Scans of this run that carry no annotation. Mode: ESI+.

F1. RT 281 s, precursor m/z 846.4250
<mz>120.0821 143.1197 159.0888 171.1116 244.1283 245.1293 245.1832 258.1049 272.1633 273.1634 286.1404 357.1760 371.1869 568.2737 577.2919 713.8801 837.4101 846.4329</mz>
<rel>10 11 10 10 100 18 10 12 10 9 18 15 10 8 9 9 9 20</rel>

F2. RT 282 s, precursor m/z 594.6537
<mz>110.0715 120.0795 129.1023 136.0753 155.0825 159.0907 173.1276 185.1260 197.1289 201.1211 209.1372 217.0793 220.1077 229.1204 237.1357 243.1370 251.1470 350.2155</mz>
<rel>85 69 100 31 26 50 24 26 29 24 25 24 40 24 63 31 36 34</rel>

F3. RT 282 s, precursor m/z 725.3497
<mz>120.0792 136.0738 169.0957 173.1295 185.0904 187.0677 187.1086 197.1274 213.0854 214.0939 229.1507 263.1403 284.1238 285.1314 369.2145 397.2096 398.2114 618.3387</mz>
<rel>16 20 33 17 17 12 13 11 51 12 13 11 100 15 18 29 11 11</rel>

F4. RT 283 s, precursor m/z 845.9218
<mz>104.0547 129.1008 155.0798 171.1146 187.0719 215.1357 229.1532 244.1288 245.1293 245.1805 258.1077 258.1521 271.0621 286.1386 357.1753 371.1877 470.2583 842.3883</mz>
<rel>10 18 19 11 11 10 13 100 14 21 13 10 10 21 18 12 10 12</rel>

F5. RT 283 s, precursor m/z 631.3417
<mz>120.0810 129.1009 136.0750 143.1175 157.1331 171.1106 185.1262 187.1409 197.1265 201.1221 215.1389 218.1477 229.1531 270.1784 286.1750 299.1311 300.1548 325.1839</mz>
<rel>51 30 39 37 100 42 40 21 29 41 22 27 47 21 21 27 26 21</rel>

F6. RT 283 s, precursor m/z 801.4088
<mz>129.1027 143.1158 171.1106 187.1028 197.1281 199.1803 201.1220 215.1320 229.1489 244.1315 244.1696 284.1945 328.1535 328.1878 348.1916 415.1770 498.2843 499.3110</mz>
<rel>38 55 84 30 36 30 31 30 30 35 34 100 28 72 36 29 38 28</rel>

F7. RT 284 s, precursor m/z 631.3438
<mz>110.0708 120.0798 129.1019 136.0743 157.1325 159.0763 171.1110 185.0915 185.1287 187.1043 201.1212 213.1603 217.1331 227.1765 229.1148 229.1553 230.1104 283.1754</mz>
<rel>41 72 55 50 100 59 54 34 58 33 65 29 35 32 28 47 29 31</rel>

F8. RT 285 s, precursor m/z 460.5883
<mz>110.0702 120.0803 129.1023 159.0902 159.1098 162.0897 187.1459 207.1118 208.1126 226.1167 233.1671 235.1071 243.1345 244.1271 244.1654 249.1222 255.0617 277.1204</mz>
<rel>39 100 59 25 19 21 19 77 25 21 19 34 24 22 43 27 26 26</rel>

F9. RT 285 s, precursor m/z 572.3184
<mz>110.0725 120.0794 129.1018 136.0756 157.1317 175.1169 183.1499 185.1274 201.1217 215.1402 217.1314 229.1525 243.1345 244.1627 245.1282 272.1717 516.2925 517.2912</mz>
<rel>34 46 66 57 100 36 35 75 42 50 85 56 90 43 68 35 69 41</rel>

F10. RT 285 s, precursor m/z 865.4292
<mz>120.0790 129.1004 185.1257 215.1371 228.1342 229.1167 263.1008 300.1534 301.1595 344.1447 385.2473 528.2654 562.2493 563.2531 633.2773 687.3438 746.3726 865.4230</mz>
<rel>22 38 22 18 19 22 21 100 19 24 23 20 24 25 26 27 35 50</rel>

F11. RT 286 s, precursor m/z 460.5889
<mz>110.0706 120.0805 129.1025 136.0750 144.0795 147.1152 159.0896 159.1122 162.0914 191.1166 207.1118 209.0932 226.1174 235.1070 244.1263 244.1667 249.1250 414.2420</mz>
<rel>18 100 59 16 15 18 17 18 20 15 87 16 23 34 23 24 20 18</rel>

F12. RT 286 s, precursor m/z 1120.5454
<mz>223.1055 251.1023 287.1272 380.1461 381.1511 398.1656 465.2295 493.2224 497.2319 628.3270 629.3290 630.3280 741.4076 742.4066 890.3755 989.4463 990.4542 1120.5504</mz>
<rel>14 15 13 42 12 31 9 15 34 100 34 12 21 14 11 20 14 50</rel>

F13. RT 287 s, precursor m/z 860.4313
<mz>129.0993 136.0751 185.0923 187.0707 187.1086 201.1214 213.0872 215.1004 218.1470 300.1527 415.1804 430.2277 469.2430 487.2513 539.2720 577.7842 578.2916 663.8162</mz>
<rel>38 21 23 26 31 35 29 28 29 27 21 30 24 43 21 100 46 34</rel>

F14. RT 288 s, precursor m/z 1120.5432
<mz>266.1628 287.1282 316.1372 370.1691 380.1441 398.1746 493.2305 497.2375 611.3000 628.3259 629.3365 873.3594 890.3967 891.3896 989.4706 990.4374 1118.5923 1120.5422</mz>
<rel>22 20 26 18 50 42 27 29 21 100 40 17 22 43 19 32 33 100</rel>

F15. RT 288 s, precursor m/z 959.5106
<mz>136.0771 159.0901 201.1232 229.1200 234.1202 244.1648 297.1915 313.1552 413.2084 430.2286 431.2339 565.2604 566.2719 575.2358 593.2515 633.2537 956.5115 959.5118</mz>
<rel>25 23 30 23 46 72 25 40 24 100 37 23 25 29 28 25 27 77</rel>

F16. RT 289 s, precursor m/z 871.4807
<mz>120.0802 215.1364 226.0807 229.1537 243.1092 312.1293 316.1852 330.1407 425.2128 426.2168 443.2247 528.2974 556.3036 557.3027 626.3196 643.3375 644.3352 871.4806</mz>
<rel>29 32 31 44 81 54 33 41 100 55 42 29 80 33 48 88 30 71</rel>

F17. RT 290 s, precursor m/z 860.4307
<mz>129.1018 155.0810 183.1460 185.1247 187.1051 214.0879 229.1135 243.1352 326.1620 426.1953 430.2282 487.2524 539.2780 577.7830 578.2845 616.2969 705.8126 858.9252</mz>
<rel>46 50 35 37 57 39 40 37 37 64 38 56 49 100 44 36 34 42</rel>

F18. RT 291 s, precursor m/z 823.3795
<mz>110.0706 120.0811 129.1013 136.0741 159.0899 175.0857 212.1055 213.0900 215.1385 217.1171 306.1593 307.1610 334.1536 335.1597 424.2033 463.1971 464.1978 562.2684</mz>
<rel>23 61 23 24 36 60 22 23 30 65 57 25 93 27 21 100 45 26</rel>

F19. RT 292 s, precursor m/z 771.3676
<mz>104.0509 120.0775 129.1021 155.0824 173.0934 183.1479 187.0735 187.1450 199.1042 199.1784 227.1729 302.1470 303.1541 652.3035 658.2803 658.7803 659.2820 659.7831</mz>
<rel>18 20 24 32 16 15 16 13 14 27 30 24 15 18 100 53 37 17</rel>

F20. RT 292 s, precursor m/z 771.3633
<mz>104.0536 120.0800 129.1021 155.0810 187.0719 199.1801 201.0862 201.1202 203.1010 226.1147 227.1733 244.1668 256.0899 302.1478 652.3074 658.2776 658.7770 659.2900</mz>
<rel>24 23 27 51 20 48 22 26 23 21 30 21 25 37 29 100 67 45</rel>

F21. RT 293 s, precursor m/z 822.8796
<mz>110.0708 120.0795 136.0748 159.0910 171.0750 175.0848 215.1365 217.1181 271.1392 306.1611 332.1421 334.1497 463.1966 562.2677 577.2645 810.3901 819.9406 822.8788</mz>
<rel>25 55 48 49 23 95 66 94 29 68 26 100 91 30 23 24 28 27</rel>

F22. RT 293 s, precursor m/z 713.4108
<mz>110.0719 120.0808 129.1021 157.1322 159.0886 169.0950 173.1298 201.1221 229.1177 245.1338 283.1412 300.1903 301.1884 386.2387 396.2232 414.2287 455.2178 462.2652</mz>
<rel>18 23 35 20 24 50 18 19 22 20 40 100 24 18 17 24 22 18</rel>

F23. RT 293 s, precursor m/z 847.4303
<mz>129.1002 201.1211 229.1168 231.0955 245.0770 255.1487 260.1498 272.1689 308.1722 312.1547 387.2191 441.1939 462.2666 480.2719 532.2862 533.2877 606.2699 631.3513</mz>
<rel>19 26 26 19 12 14 13 16 12 15 20 20 16 14 100 25 13 18</rel>

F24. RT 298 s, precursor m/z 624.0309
<mz>393.9680 475.9925 477.9878 540.0040 558.0134 622.0289 624.0311</mz>
<rel>2 2 4 10 3 100 2</rel>

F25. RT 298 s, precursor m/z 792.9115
<mz>126.0216 148.0019 337.2500 338.2513 355.2594 462.2642 463.2650 480.2745 481.2757 482.2769 484.2460 500.2104 501.2161 518.2241 520.2588 536.2321 537.2326 538.2744</mz>
<rel>50 15 37 21 21 86 29 100 40 14 13 58 18 45 17 36 14 22</rel>

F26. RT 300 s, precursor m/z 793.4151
<mz>126.0211 161.1301 229.1547 337.2513 338.2509 355.2618 462.2643 463.2666 480.2735 481.2798 498.2853 500.2084 501.2131 502.2542 518.2218 519.2254 536.2330 538.2772</mz>
<rel>54 18 15 46 21 20 89 43 100 41 17 76 20 16 44 24 31 20</rel>

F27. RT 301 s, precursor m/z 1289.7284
<mz>126.0211 337.2501 355.2604 450.2635 462.2648 463.2713 480.2751 481.2792 482.2784 498.2847 499.2850 516.2937 517.2994 518.2964 538.2776 1031.5828 1032.5873 1033.5938</mz>
<rel>6 4 6 2 23 7 100 38 12 22 6 12 3 3 3 16 13 6</rel>

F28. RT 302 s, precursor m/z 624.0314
<mz>393.9702 455.9861 475.9924 477.9887 540.0043 558.0154 622.0291 624.0310</mz>
<rel>2 2 3 4 10 3 100 2</rel>

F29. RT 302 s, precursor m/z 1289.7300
<mz>126.0210 337.2483 355.2630 462.2642 463.2678 480.2762 481.2785 482.2759 483.2784 498.2871 499.2877 500.2884 516.2974 517.3028 538.2717 1031.5835 1032.5865 1033.5814</mz>
<rel>6 4 3 29 10 100 35 10 3 21 8 3 11 4 3 19 14 5</rel>

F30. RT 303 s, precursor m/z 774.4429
<mz>126.0215 159.1161 161.1317 208.0630 300.1239 319.2407 337.2504 338.2529 355.2608 356.2646 450.2686 462.2640 463.2683 464.2651 480.2758 481.2774 482.2757 498.2864</mz>
<rel>35 5 4 7 4 5 23 7 19 6 5 51 15 5 100 34 12 11</rel>

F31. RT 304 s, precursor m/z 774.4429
<mz>126.0217 159.1146 161.1318 208.0616 319.2402 337.2512 338.2536 355.2613 356.2645 450.2659 462.2650 463.2671 464.2643 480.2755 481.2782 482.2758 498.2847 499.2884</mz>
<rel>37 5 4 5 7 26 7 18 5 6 50 17 6 100 35 10 14 4</rel>

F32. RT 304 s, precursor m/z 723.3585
<mz>143.1172 159.0883 171.1141 187.1052 201.1213 203.0603 205.1189 213.1578 256.1313 284.1938 328.1874 383.2611 413.2686 451.2170 502.1926 706.3036 707.3085 708.3022</mz>
<rel>35 32 100 31 49 34 41 33 55 66 34 42 36 35 64 73 37 34</rel>

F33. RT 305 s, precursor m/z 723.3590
<mz>120.0820 143.1171 155.0766 161.1321 171.1113 187.1095 205.1163 213.1611 256.1268 284.1929 311.1689 328.1810 355.2574 462.2655 498.2892 502.1932 706.2999 707.2954</mz>
<rel>53 73 68 35 100 50 77 37 39 71 34 34 34 45 60 58 40 41</rel>

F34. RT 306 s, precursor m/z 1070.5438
<mz>126.0200 462.2621 463.2641 480.2747 481.2737 500.2150 518.2214 536.2416 538.2681 812.4176 812.9199 813.4222 979.4789 980.4761 997.4858 998.4932 999.4988 1015.4907</mz>
<rel>39 63 35 77 29 98 80 33 40 100 94 75 50 39 96 59 31 34</rel>

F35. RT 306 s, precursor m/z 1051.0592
<mz>126.0215 148.0011 337.2562 355.2630 462.2656 480.2734 481.2781 482.2776 496.2768 498.2784 502.2556 520.2611 536.2645 537.2687 538.2763 539.2823 540.2750 997.4860</mz>
<rel>12 9 11 12 40 68 19 9 14 18 12 19 49 9 100 14 9 12</rel>

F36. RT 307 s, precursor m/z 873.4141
<mz>158.0423 231.0583 231.1657 256.1653 273.0722 370.0861 388.0962 389.0980 473.1854 474.1850 480.2747 501.1805 502.1842 572.2167 573.2175 643.2538 644.2549 756.3392</mz>
<rel>7 18 10 8 15 8 63 12 33 13 10 78 25 100 27 52 22 14</rel>

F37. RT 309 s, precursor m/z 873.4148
<mz>158.0457 208.0693 273.0713 388.0964 413.2430 455.1644 473.1875 474.1887 478.2601 480.2722 496.2683 501.1827 502.1830 572.2167 573.2194 643.2534 644.2598 756.3304</mz>
<rel>14 12 19 57 11 14 38 14 18 19 15 90 14 100 17 63 24 13</rel>

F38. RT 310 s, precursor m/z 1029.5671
<mz>126.0221 335.2352 337.2508 353.2459 355.2605 460.2488 461.2526 462.2643 478.2597 479.2628 480.2751 481.2770 496.2709 497.2736 498.2791 514.2813 515.2860 516.2875</mz>
<rel>12 13 6 9 6 21 7 26 47 13 75 20 100 32 19 40 15 7</rel>

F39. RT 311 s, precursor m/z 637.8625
<mz>136.0743 159.0885 171.1493 175.1161 199.1441 199.1796 200.1803 215.1369 227.1736 229.1513 230.1161 256.1432 268.1393 286.1768 296.1558 314.1674 326.2421 590.2949</mz>
<rel>29 15 22 22 17 66 18 19 100 27 15 14 16 20 19 14 35 15</rel>

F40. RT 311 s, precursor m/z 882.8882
<mz>158.0440 231.0604 250.1213 273.0707 388.0984 389.1001 438.1797 473.1853 501.1807 502.1828 572.2147 573.2191 643.2555 644.2562 696.2765 756.3416 811.3059 855.4041</mz>
<rel>23 47 21 30 100 15 16 31 71 21 99 27 69 20 21 28 25 19</rel>

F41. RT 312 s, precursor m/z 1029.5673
<mz>126.0216 335.2360 337.2516 353.2471 355.2613 460.2493 462.2661 463.2685 478.2599 479.2624 480.2762 481.2778 482.2766 496.2710 497.2739 498.2814 514.2816 515.2855</mz>
<rel>18 16 9 11 7 18 26 8 48 15 84 23 6 100 37 20 39 13</rel>

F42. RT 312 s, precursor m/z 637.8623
<mz>120.0807 136.0740 158.0910 171.1474 175.1172 199.1792 215.1378 227.1749 228.1791 229.1524 256.1420 263.1365 326.2429 344.1793 387.1981 404.2226 425.7092 590.3063</mz>
<rel>37 29 23 19 20 81 29 100 24 27 20 25 36 21 21 16 21 21</rel>

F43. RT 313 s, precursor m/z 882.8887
<mz>158.0454 231.0592 256.1639 273.0715 388.0966 389.1039 438.1885 473.1862 501.1801 502.1854 572.2163 573.2191 582.2313 643.2555 644.2604 696.2708 756.3353 811.3040</mz>
<rel>21 34 16 38 96 16 21 51 80 23 100 20 20 85 27 24 26 21</rel>

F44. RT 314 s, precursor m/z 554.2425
<mz>104.0505 120.0803 136.0713 159.0916 183.1512 185.1668 213.1611 217.1366 229.1565 441.1715 500.2285 518.2220 534.2136 535.2225 536.2338 537.2320 552.2292 554.2433</mz>
<rel>10 11 8 13 7 8 19 8 8 7 6 10 16 6 31 8 47 100</rel>

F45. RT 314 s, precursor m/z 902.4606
<mz>120.0763 129.0672 155.0808 185.1622 226.1173 258.1064 286.1370 300.1484 302.1507 357.2133 358.1607 358.2155 371.1953 470.2722 478.2628 496.2694 518.2502 642.8185</mz>
<rel>11 10 10 10 19 14 18 14 11 100 10 17 11 9 12 10 13 10</rel>

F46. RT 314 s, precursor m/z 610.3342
<mz>110.0700 120.0799 129.1025 131.0786 159.0793 159.0894 171.1103 185.1283 200.1437 211.1423 240.0982 240.1308 299.1704 532.1852 534.1962 550.1858 568.2028 570.2015</mz>
<rel>45 50 51 52 38 41 40 41 35 39 89 57 42 40 37 100 82 59</rel>

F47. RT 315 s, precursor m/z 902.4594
<mz>126.0214 155.0807 169.0968 226.1188 227.1726 286.1416 311.2077 357.2111 358.2135 383.1897 478.2610 520.2659 607.3090 609.2856 646.8210 647.3394 729.6733 902.4584</mz>
<rel>26 35 30 34 23 52 24 100 43 29 22 23 24 22 24 36 22 23</rel>

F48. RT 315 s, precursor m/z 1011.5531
<mz>126.0226 335.2366 353.2460 371.2578 460.2496 462.2653 478.2611 479.2655 480.2765 481.2743 496.2719 497.2734 498.2794 514.2773 753.4251 884.5291 886.5404 887.5507</mz>
<rel>13 9 5 5 8 16 24 8 31 8 100 26 11 8 5 5 8 5</rel>

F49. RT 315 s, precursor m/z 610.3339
<mz>104.0527 110.0717 120.0795 129.1024 136.0771 155.0804 159.0882 226.1177 233.1680 235.1353 258.1414 260.1956 550.1886 551.1871 552.1946 568.1937 570.7667 572.2987</mz>
<rel>24 33 100 55 34 35 29 39 46 27 30 27 73 28 43 40 26 29</rel>

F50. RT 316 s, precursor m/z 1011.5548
<mz>126.0214 335.2358 337.2518 353.2468 460.2476 461.2597 462.2646 463.2718 478.2613 479.2627 480.2773 481.2763 496.2702 497.2744 498.2745 514.2797 884.5310 886.5402</mz>
<rel>18 10 5 6 15 6 16 7 39 9 28 15 100 33 14 5 7 5</rel>

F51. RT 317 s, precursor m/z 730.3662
<mz>120.0818 129.1012 157.1332 185.1273 201.1241 205.1181 215.1377 243.1288 298.2102 328.1882 359.1682 466.2980 484.1849 502.2004 503.2021 542.2932 706.2983 708.3051</mz>
<rel>44 38 59 100 27 56 37 29 61 48 41 28 30 38 26 26 69 30</rel>

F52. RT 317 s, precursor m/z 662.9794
<mz>110.0715 119.0810 120.0821 129.1010 136.0772 171.1130 195.0755 212.1111 230.1129 294.1830 296.1233 314.1315 346.1187 370.1488 443.1731 518.2655 572.2227 573.2332</mz>
<rel>31 61 41 34 41 54 63 33 100 33 39 48 28 34 46 27 38 30</rel>

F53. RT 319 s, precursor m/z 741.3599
<mz>120.0808 129.1012 136.0735 155.0761 157.1313 159.0940 185.1290 185.1624 187.1412 197.1275 217.1325 229.1154 242.1172 298.2103 474.7559 492.2003 554.2475 592.2977</mz>
<rel>70 69 46 34 100 39 48 38 36 44 63 51 49 33 34 37 33 37</rel>

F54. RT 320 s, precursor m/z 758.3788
<mz>129.1005 141.1014 143.1148 155.0818 159.0900 175.1153 183.0694 229.0786 229.1258 229.1544 230.1145 243.1334 272.1620 332.1277 587.3249 644.8420 749.8923 758.3823</mz>
<rel>21 12 15 18 16 28 17 18 15 16 14 13 12 13 15 23 13 100</rel>

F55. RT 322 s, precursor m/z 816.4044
<mz>129.0651 129.1028 136.0736 175.1164 186.0860 188.1015 216.0961 218.0616 240.1330 274.1849 332.1230 387.2684 417.1068 500.3525 571.3922 685.4284 813.4911 814.4935</mz>
<rel>38 59 100 72 36 54 92 42 62 43 38 70 37 52 46 59 36 37</rel>

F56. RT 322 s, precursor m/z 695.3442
<mz>110.0713 129.0992 167.0783 173.1254 187.0692 187.1049 201.1232 226.1160 229.1518 240.0989 242.1129 326.1351 334.1510 355.1936 448.2077 448.2446 457.2439 463.1924</mz>
<rel>45 66 39 38 68 51 68 35 77 42 100 35 52 53 35 37 40 44</rel>

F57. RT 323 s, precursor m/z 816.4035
<mz>120.0808 129.1030 136.0758 158.0976 173.1291 175.1189 216.0982 240.1315 293.1144 332.1289 387.2690 417.1111 480.7871 571.3914 685.4300 813.1166 813.4907 814.4931</mz>
<rel>71 56 63 64 48 84 100 55 47 47 48 50 44 71 70 51 52 55</rel>

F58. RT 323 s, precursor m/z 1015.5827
<mz>126.0213 339.2660 355.2674 460.2453 462.2686 463.2692 464.2785 465.2850 466.2855 478.2591 480.2776 481.2778 482.2833 496.2707 497.2747 498.2855 514.2848 850.7401</mz>
<rel>26 15 12 14 33 12 99 28 12 21 100 33 21 32 36 36 16 11</rel>

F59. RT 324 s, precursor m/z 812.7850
<mz>120.0803 129.1015 136.0742 187.0874 187.1439 197.0933 201.1229 226.1181 229.1149 229.1518 242.1917 244.0938 261.1530 357.1762 469.2328 486.2646 557.2972 812.7848</mz>
<rel>47 89 39 45 38 37 44 39 42 43 41 43 50 48 44 95 47 100</rel>

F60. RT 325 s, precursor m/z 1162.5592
<mz>201.1257 229.1469 316.1480 601.2201 619.2303 645.2971 687.3014 704.3196 714.2975 732.3169 733.3210 734.3077 827.4011 845.4062 916.4348 1027.4850 1045.4778 1162.5691</mz>
<rel>51 39 39 52 48 43 50 68 50 78 54 38 42 73 81 37 73 100</rel>

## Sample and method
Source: Mus musculus
Instrument: maXis
Preparation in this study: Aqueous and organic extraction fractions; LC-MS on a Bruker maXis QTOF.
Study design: Control mouse dataset with aqueous (A) and organic (B) extraction fractions of numbered samples, plus chow, stool, control and QC samples. Runs are triplicate injections of each sample.
Run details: extract: aqueous
Project: Mouse dataset
Keywords: Mouse
Repository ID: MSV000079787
